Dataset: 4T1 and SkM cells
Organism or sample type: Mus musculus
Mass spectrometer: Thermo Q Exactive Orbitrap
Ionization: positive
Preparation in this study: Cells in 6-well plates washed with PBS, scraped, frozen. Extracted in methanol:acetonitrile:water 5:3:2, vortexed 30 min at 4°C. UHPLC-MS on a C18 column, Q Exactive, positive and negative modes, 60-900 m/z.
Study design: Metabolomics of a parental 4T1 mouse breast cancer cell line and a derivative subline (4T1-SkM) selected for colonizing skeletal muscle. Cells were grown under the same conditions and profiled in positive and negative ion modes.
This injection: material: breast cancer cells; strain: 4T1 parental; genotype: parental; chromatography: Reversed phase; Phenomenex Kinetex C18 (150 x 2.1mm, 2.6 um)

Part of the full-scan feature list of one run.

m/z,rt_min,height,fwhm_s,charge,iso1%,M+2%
137.539,3.84,1.3e5,3,-,-,-
202.509,3.84,3.8e5,3,-,-,-
449.148,3.84,3.2e5,3,-,-,-
218.984,3.84,2.2e5,10,-,-,-
285.909,3.84,1.9e5,6,-,-,-
132.004,3.84,1.6e5,11,-,-,-
194.975,3.84,1.3e5,4,-,-,-
294.071,3.84,1.2e5,3,-,-,-
137.964,3.84,1.1e5,3,-,-,-
196.997,3.85,1.3e5,3,-,-,-
269.201,3.85,1.3e5,5,-,-,-
92.006,3.85,1.2e5,2,-,-,-
184.485,3.85,1.0e5,3,-,-,-
188.512,3.85,1.0e5,3,-,-,-
224.988,3.86,3.4e5,8,-,-,-
147.031,3.86,2.8e5,15,-,-,-
238.943,3.86,2.6e5,3,-,-,-
198.010,3.86,1.9e5,7,-,-,-
247.467,3.86,1.1e5,2,-,-,-
307.964,3.86,3.2e5,5,-,-,-
249.913,3.86,2.8e5,4,-,-,-
295.941,3.86,2.6e5,9,-,-,-
279.969,3.86,2.3e5,6,-,-,-
95.060,3.86,2.2e5,10,-,-,-
199.029,3.86,1.9e5,13,-,-,-
169.088,3.86,1.8e5,3,-,-,-
354.840,3.86,1.7e5,5,-,-,-
225.911,3.86,1.4e5,6,-,-,-
451.164,3.86,1.3e5,3,-,-,-
281.913,3.87,2.1e5,7,-,-,-
103.050,3.87,1.5e5,7,-,-,-
102.066,3.87,3.5e5,12,-,-,-
194.096,3.88,4.0e5,6,-,-,-
209.120,3.88,1.9e5,5,-,-,-
133.105,3.88,1.2e5,3,-,-,-
242.884,3.88,1.0e5,2,-,-,-
140.011,3.89,3.1e5,11,-,-,-
82.022,3.89,2.6e5,12,-,-,-
211.135,3.89,2.2e5,4,-,-,-
130.008,3.89,8.8e4,4,-,-,-
272.881,3.89,7.5e4,3,-,-,-
110.053,3.89,6.1e4,2,-,-,-
171.959,3.90,2.9e5,9,-,-,-
72.937,3.91,3.1e5,6,-,-,-
212.986,3.91,3.0e5,8,-,-,-
310.854,3.91,1.7e5,9,-,-,-
114.091,3.91,1.0e5,6,-,-,-
239.888,3.91,7.1e4,3,-,-,-
705.473,3.91,1.8e5,3,-,-,-
241.001,3.91,1.8e5,3,-,-,-
146.081,3.91,1.2e5,4,-,-,-
313.907,3.91,1.1e5,3,-,-,-
199.975,3.92,4.1e5,4,-,-,-
254.915,3.92,2.7e5,9,-,-,-
96.961,3.92,2.7e5,7,-,-,-
72.937,3.92,3.8e5,1,-,-,-
651.129,3.92,2.0e5,2,-,-,-
270.886,3.92,1.4e5,12,-,-,-
179.991,3.92,1.1e5,2,-,-,-
308.857,3.93,2.4e5,6,-,-,-
173.956,3.93,2.3e5,5,-,-,-
303.883,3.93,2.2e5,5,-,-,-
96.961,3.93,4.2e5,8,-,-,-
133.927,3.93,2.2e5,4,-,-,-
189.489,3.93,1.9e5,9,-,-,-
114.055,3.93,1.2e5,5,-,-,-
86.096,3.94,2.8e5,2,-,-,-
316.891,3.94,1.4e5,9,-,-,-
116.030,3.94,1.2e5,9,-,-,-
195.024,3.94,8.8e4,6,-,-,-
225.015,3.94,4.1e5,12,-,-,-
222.016,3.94,4.0e5,10,-,-,-
171.034,3.94,1.8e5,11,-,-,-
190.967,3.94,1.2e5,19,-,-,-
89.002,3.95,1.8e5,9,-,-,-
341.923,3.95,1.8e5,11,-,-,-
138.495,3.95,4.1e5,12,-,-,-
246.861,3.95,1.5e5,4,-,-,-
305.899,3.95,1.5e5,3,-,-,-
301.886,3.95,1.4e5,3,-,-,-
100.932,3.95,1.3e5,2,-,-,-
326.920,3.96,4.2e5,9,-,-,-
169.006,3.96,3.4e5,14,-,-,-
173.960,3.96,3.4e5,12,-,-,-
90.005,3.96,3.1e5,4,-,-,-
327.918,3.96,2.6e5,6,-,-,-
139.996,3.96,2.5e5,7,-,-,-
234.459,3.96,2.0e5,8,-,-,-
184.485,3.96,2.0e5,6,-,-,-
331.914,3.96,1.9e5,7,-,-,-
461.813,3.96,1.9e5,4,-,-,-
67.996,3.96,1.8e5,9,-,-,-
300.920,3.96,1.7e5,10,-,-,-
129.959,3.96,1.7e5,6,-,-,-
249.938,3.96,1.6e5,16,-,-,-
197.013,3.96,1.4e5,7,-,-,-
150.128,3.96,1.1e5,2,-,-,-
320.883,3.96,3.7e5,7,-,-,-
285.399,3.96,1.4e5,5,-,-,-
69.495,3.97,1.2e5,4,-,-,-
83.517,3.97,1.0e5,5,-,-,-
107.517,3.97,2.5e5,17,-,-,-
103.955,3.97,1.5e5,10,-,-,-
117.529,3.97,1.4e5,5,-,-,-
277.859,3.97,1.2e5,9,-,-,-
146.081,3.97,1.1e5,17,-,-,-
145.985,3.98,2.0e5,15,-,-,-
113.517,3.98,1.8e5,5,-,-,-
109.925,3.98,9.5e4,3,-,-,-
133.033,3.98,2.6e5,3,-,-,-
103.037,3.98,1.4e5,9,-,-,-
150.988,3.98,9.1e4,3,-,-,-
98.016,3.99,2.4e5,15,-,-,-
183.982,3.99,2.4e5,14,-,-,-
101.984,3.99,1.0e5,10,-,-,-
102.091,3.99,4.1e5,25,-,-,-
271.916,3.99,3.6e5,37,-,-,-
108.015,3.99,2.0e5,9,-,-,-
123.545,3.99,9.9e4,6,-,-,-
208.971,3.99,8.2e4,3,-,-,-
72.937,4.00,4.1e5,1,-,-,-
846.064,4.00,1.2e5,3,-,-,-
109.987,4.00,1.0e5,6,-,-,-
130.008,4.01,1.3e5,8,-,-,-
89.002,4.01,1.2e5,3,-,-,-
188.457,4.01,1.1e5,6,-,-,-
69.994,4.01,1.1e5,8,-,-,-
96.515,4.01,1.0e5,3,-,-,-
705.139,4.01,9.5e4,2,-,-,-
94.547,4.01,7.8e4,5,-,-,-
136.022,4.01,6.5e4,4,-,-,-
102.508,4.01,6.3e4,4,-,-,-
150.056,4.01,1.8e5,11,-,-,-
176.499,4.01,1.1e5,7,-,-,-
110.052,4.01,1.1e5,7,-,-,-
126.030,4.01,8.1e4,2,-,-,-
326.936,4.02,9.9e4,5,-,-,-
176.996,4.02,6.6e4,1,-,-,-
113.035,4.02,1.4e5,5,-,-,-
130.035,4.02,1.1e5,2,-,-,-
283.263,4.02,8.0e4,5,-,-,-
141.014,4.03,1.0e5,6,-,-,-
105.954,4.03,9.1e4,4,-,-,-
106.086,4.04,2.6e5,3,-,-,-
189.980,4.04,1.8e5,10,-,-,-
119.036,4.04,1.2e5,10,-,-,-
125.972,4.04,1.1e5,10,-,-,-
85.067,4.04,9.7e4,7,-,-,-
199.948,4.04,7.7e4,3,-,-,-
150.112,4.04,2.8e5,3,-,-,-
72.081,4.04,2.0e5,16,-,-,-
127.023,4.04,1.9e5,6,-,-,-
125.071,4.04,9.2e4,5,-,-,-
133.927,4.05,1.3e5,4,-,-,-
104.071,4.05,1.1e5,13,-,-,-
77.001,4.05,9.1e4,3,-,-,-
142.986,4.05,8.8e4,14,-,-,-
137.964,4.05,5.9e4,2,-,-,-
129.952,4.05,5.7e4,3,-,-,-
184.018,4.05,5.4e4,2,-,-,-
143.040,4.05,4.0e5,22,-,-,-
190.993,4.05,3.5e5,17,-,-,-
156.994,4.05,3.3e5,14,-,-,-
133.033,4.05,2.1e5,2,-,-,-
188.512,4.05,1.8e5,2,-,-,-
242.022,4.05,1.5e5,2,-,-,-
162.983,4.05,1.3e5,2,-,-,-
202.016,4.05,1.2e5,15,-,-,-
118.047,4.05,1.2e5,13,-,-,-
165.994,4.05,1.1e5,14,-,-,-
247.467,4.05,1.1e5,4,-,-,-
159.989,4.05,1.1e5,12,-,-,-
198.010,4.05,1.1e5,2,-,-,-
69.494,4.05,1.0e5,7,-,-,-
194.985,4.05,1.0e5,2,-,-,-
108.961,4.05,8.6e4,5,-,-,-
109.981,4.05,7.9e4,3,-,-,-
405.824,4.05,6.5e4,3,-,-,-
142.967,4.06,1.2e5,6,-,-,-
199.000,4.06,7.3e4,2,-,-,-
187.126,4.06,5.8e4,3,-,-,-
99.514,4.06,1.7e5,22,-,-,-
126.536,4.07,1.2e5,4,-,-,-
106.029,4.07,8.3e4,3,-,-,-
83.517,4.07,6.6e4,3,-,-,-
109.988,4.07,1.2e5,9,-,-,-
110.053,4.07,8.6e4,12,-,-,-
96.515,4.07,8.1e4,4,-,-,-
193.989,4.08,1.6e5,27,-,-,-
114.961,4.08,1.1e5,18,-,-,-
112.955,4.08,1.1e5,17,-,-,-
108.525,4.08,8.8e4,3,-,-,-
104.532,4.08,8.1e4,4,-,-,-
156.976,4.08,2.7e5,9,-,-,-
115.527,4.08,9.6e4,5,-,-,-
126.030,4.08,8.8e4,5,-,-,-
119.089,4.08,6.7e4,5,-,-,-
110.054,4.08,6.4e4,3,-,-,-
138.055,4.08,5.6e4,3,-,-,-
69.495,4.09,9.7e4,7,-,-,-
131.024,4.09,9.5e4,8,-,-,-
88.039,4.09,7.3e4,2,-,-,-
138.980,4.09,7.0e4,2,-,-,-
138.990,4.10,2.2e5,9,-,-,-
138.988,4.10,1.4e5,7,-,-,-
109.042,4.10,1.1e5,3,-,-,-
116.030,4.10,7.5e4,3,-,-,-
146.973,4.10,6.4e4,6,-,-,-
112.519,4.10,3.8e5,2,-,-,-
136.062,4.10,1.6e5,8,-,-,-
213.946,4.10,1.3e5,9,-,-,-
163.984,4.10,1.2e5,7,-,-,-
162.472,4.10,1.1e5,5,-,-,-
160.097,4.10,1.0e5,7,-,-,-
172.990,4.10,8.8e4,3,-,-,-
271.894,4.10,8.7e4,12,-,-,-
172.994,4.10,8.3e4,14,-,-,-
95.973,4.10,6.9e4,3,-,-,-
259.894,4.10,6.7e4,4,-,-,-
162.983,4.10,6.5e4,5,-,-,-
144.102,4.10,5.9e4,3,-,-,-
197.001,4.11,3.3e5,26,-,-,-
153.011,4.11,2.3e5,19,-,-,-
404.816,4.11,2.2e5,9,-,-,-
173.956,4.11,1.6e5,8,-,-,-
113.007,4.11,1.2e5,6,-,-,-
179.991,4.11,8.1e4,2,-,-,-
378.980,4.11,8.0e4,3,-,-,-
372.941,4.11,7.7e4,3,-,-,-
100.112,4.11,6.4e4,3,-,-,-
89.002,4.11,1.3e5,3,-,-,-
118.028,4.11,8.4e4,7,-,-,-
200.984,4.11,8.0e4,6,-,-,-
170.981,4.12,1.0e5,15,-,-,-
94.547,4.13,8.3e4,3,-,-,-
290.912,4.13,7.1e4,4,-,-,-
220.462,4.13,6.6e4,6,-,-,-
170.001,4.13,6.2e4,5,-,-,-
127.972,4.13,1.3e5,33,-,-,-
158.993,4.13,9.3e4,5,-,-,-
112.988,4.13,8.5e4,4,-,-,-
286.891,4.13,6.7e4,4,-,-,-
185.007,4.13,6.4e4,3,-,-,-
151.996,4.13,6.3e4,6,-,-,-
89.011,4.13,6.1e4,2,-,-,-
72.937,4.14,4.3e5,7,-,-,-
89.003,4.14,1.1e5,4,-,-,-
145.929,4.14,8.3e4,13,-,-,-
83.517,4.14,7.7e4,2,-,-,-
199.180,4.14,6.1e4,8,-,-,-
90.091,4.14,6.1e4,7,-,-,-
214.003,4.14,4.0e5,13,-,-,-
91.504,4.14,3.2e5,4,-,-,-
184.961,4.14,2.8e5,14,-,-,-
303.883,4.14,2.7e5,11,-,-,-
258.886,4.14,2.1e5,10,-,-,-
173.001,4.14,1.2e5,5,-,-,-
113.518,4.14,1.1e5,10,-,-,-
130.035,4.14,1.0e5,6,-,-,-
235.973,4.14,9.0e4,4,-,-,-
292.867,4.14,7.1e4,9,-,-,-
182.018,4.14,6.8e4,3,-,-,-
262.049,4.14,6.1e4,1,-,-,-
162.998,4.15,3.1e5,18,-,-,-
217.998,4.15,2.8e5,9,-,-,-
220.935,4.15,2.1e5,7,-,-,-
302.896,4.15,2.0e5,6,-,-,-
224.996,4.15,1.6e5,9,-,-,-
129.951,4.15,1.3e5,6,-,-,-
115.017,4.15,1.3e5,9,-,-,-
285.893,4.15,1.2e5,9,-,-,-
306.892,4.15,1.0e5,8,-,-,-
199.000,4.15,1.0e5,13,-,-,-
449.813,4.15,1.0e5,10,-,-,-
246.861,4.15,1.0e5,11,-,-,-
223.014,4.15,6.1e4,3,-,-,-
105.016,4.15,6.0e4,3,-,-,-
112.520,4.15,3.7e5,8,-,-,-
169.997,4.15,3.6e5,13,-,-,-
173.988,4.15,2.6e5,13,-,-,-
155.974,4.15,2.4e5,33,-,-,-
189.959,4.15,2.2e5,11,-,-,-
296.859,4.15,1.6e5,9,-,-,-
241.998,4.15,1.6e5,11,-,-,-
175.957,4.15,1.1e5,4,-,-,-
173.996,4.15,6.2e4,4,-,-,-
85.028,4.15,4.5e4,3,-,-,-
170.469,4.16,1.5e5,4,-,-,-
249.970,4.16,8.3e4,7,-,-,-
125.071,4.16,7.9e4,4,-,-,-
142.983,4.16,5.9e4,14,-,-,-
99.010,4.16,3.8e5,30,-,-,-
316.914,4.16,1.5e5,10,-,-,-
206.938,4.16,1.2e5,9,-,-,-
332.886,4.16,1.1e5,5,-,-,-
119.089,4.16,8.4e4,5,-,-,-
126.030,4.16,8.4e4,3,-,-,-
179.991,4.16,8.3e4,4,-,-,-
148.474,4.16,7.3e4,5,-,-,-
132.065,4.16,7.0e4,2,-,-,-
159.962,4.17,1.7e5,21,-,-,-
288.919,4.17,1.6e5,8,-,-,-
100.932,4.17,1.5e5,17,-,-,-
146.961,4.17,1.1e5,28,-,-,-
274.901,4.17,1.1e5,8,-,-,-
176.499,4.17,9.3e4,4,-,-,-
245.993,4.17,8.7e4,10,-,-,-
162.472,4.17,8.0e4,4,-,-,-
359.818,4.17,7.5e4,5,-,-,-
277.859,4.17,6.1e4,5,-,-,-
96.011,4.17,5.6e4,3,-,-,-
119.517,4.17,5.0e4,2,-,-,-
183.985,4.17,4.2e5,2,-,-,-
127.967,4.17,3.5e5,14,-,-,-
225.987,4.17,2.3e5,11,-,-,-
230.982,4.17,1.8e5,14,-,-,-
85.048,4.17,1.1e5,8,-,-,-
133.105,4.17,7.3e4,11,-,-,-
101.984,4.17,6.7e4,5,-,-,-
267.901,4.17,6.2e4,10,-,-,-
218.993,4.17,6.0e4,3,-,-,-
126.955,4.18,2.7e5,13,-,-,-
142.959,4.18,1.6e5,12,-,-,-
297.917,4.18,9.3e4,7,-,-,-
96.514,4.18,7.2e4,3,-,-,-
144.102,4.18,6.2e4,2,-,-,-
187.960,4.19,1.7e5,12,-,-,-
303.058,4.19,1.3e5,12,-,-,-
260.924,4.19,1.0e5,12,-,-,-
98.994,4.19,7.6e4,5,-,-,-
124.978,4.19,7.1e4,13,-,-,-
188.458,4.19,6.8e4,5,-,-,-
305.892,4.19,6.5e4,5,-,-,-
172.990,4.19,6.1e4,6,-,-,-
142.123,4.19,5.7e4,6,-,-,-
378.980,4.19,4.5e4,4,-,-,-
138.480,4.19,2.3e5,29,-,-,-
172.996,4.19,2.0e5,9,-,-,-
167.982,4.19,1.6e5,11,-,-,-
138.988,4.19,1.5e5,4,-,-,-
109.989,4.19,1.2e5,11,-,-,-
286.891,4.19,5.6e4,3,-,-,-
232.961,4.19,4.5e4,2,-,-,-
117.934,4.20,1.7e5,12,-,-,-
275.888,4.20,1.2e5,10,-,-,-
77.001,4.20,9.2e4,16,-,-,-
263.057,4.20,8.7e4,11,-,-,-
69.994,4.20,6.8e4,5,-,-,-
147.984,4.20,4.0e4,2,-,-,-
91.504,4.20,2.8e5,3,-,-,-
112.985,4.20,5.3e4,3,-,-,-
162.983,4.21,6.3e4,4,-,-,-
101.509,4.21,4.9e4,4,-,-,-
119.957,4.21,7.6e4,9,-,-,-
191.956,4.21,6.6e4,11,-,-,-
118.028,4.21,6.4e4,6,-,-,-
138.055,4.21,5.9e4,7,-,-,-
132.065,4.21,4.3e4,3,-,-,-
118.050,4.21,4.2e4,1,-,-,-
259.894,4.22,7.6e4,6,-,-,-
248.901,4.22,6.4e4,12,-,-,-
388.843,4.22,5.8e4,6,-,-,-
194.096,4.22,5.0e4,4,-,-,-
204.967,4.22,3.1e5,20,-,-,-
277.965,4.22,1.5e5,13,-,-,-
318.907,4.22,1.1e5,12,-,-,-
84.057,4.23,2.9e5,2,-,-,-
156.994,4.23,1.9e5,5,-,-,-
209.946,4.23,9.8e4,3,-,-,-
235.959,4.23,7.9e4,5,-,-,-
238.927,4.23,7.4e4,12,-,-,-
159.986,4.23,6.6e4,4,-,-,-
146.973,4.23,5.3e4,4,-,-,-
167.977,4.24,7.2e4,4,-,-,-
100.956,4.24,4.3e4,3,-,-,-
104.512,4.24,5.6e4,5,-,-,-
78.500,4.24,5.2e4,3,-,-,-
100.050,4.24,4.2e4,3,-,-,-
131.035,4.25,1.6e5,4,-,-,-
132.035,4.25,1.6e5,6,-,-,-
139.996,4.25,6.3e4,4,-,-,-
175.957,4.25,5.4e4,3,-,-,-
100.039,4.25,5.3e4,6,-,-,-
289.926,4.25,4.1e4,3,-,-,-
96.961,4.26,4.1e5,3,-,-,-
72.937,4.26,3.4e5,4,-,-,-
84.057,4.26,2.4e5,3,-,-,-
138.991,4.26,2.3e5,2,-,-,-
125.964,4.26,1.7e5,32,-,-,-
193.930,4.26,1.1e5,20,-,-,-
217.954,4.26,9.2e4,17,-,-,-
126.989,4.26,7.2e4,5,-,-,-
172.152,4.26,7.2e4,6,-,-,-
305.899,4.26,1.3e5,28,-,-,-
254.949,4.26,6.7e4,11,-,-,-
310.855,4.26,5.3e4,2,-,-,-
112.988,4.26,4.2e4,2,-,-,-
236.938,4.27,2.2e5,14,-,-,-
215.984,4.27,9.8e4,8,-,-,-
188.458,4.27,5.8e4,5,-,-,-
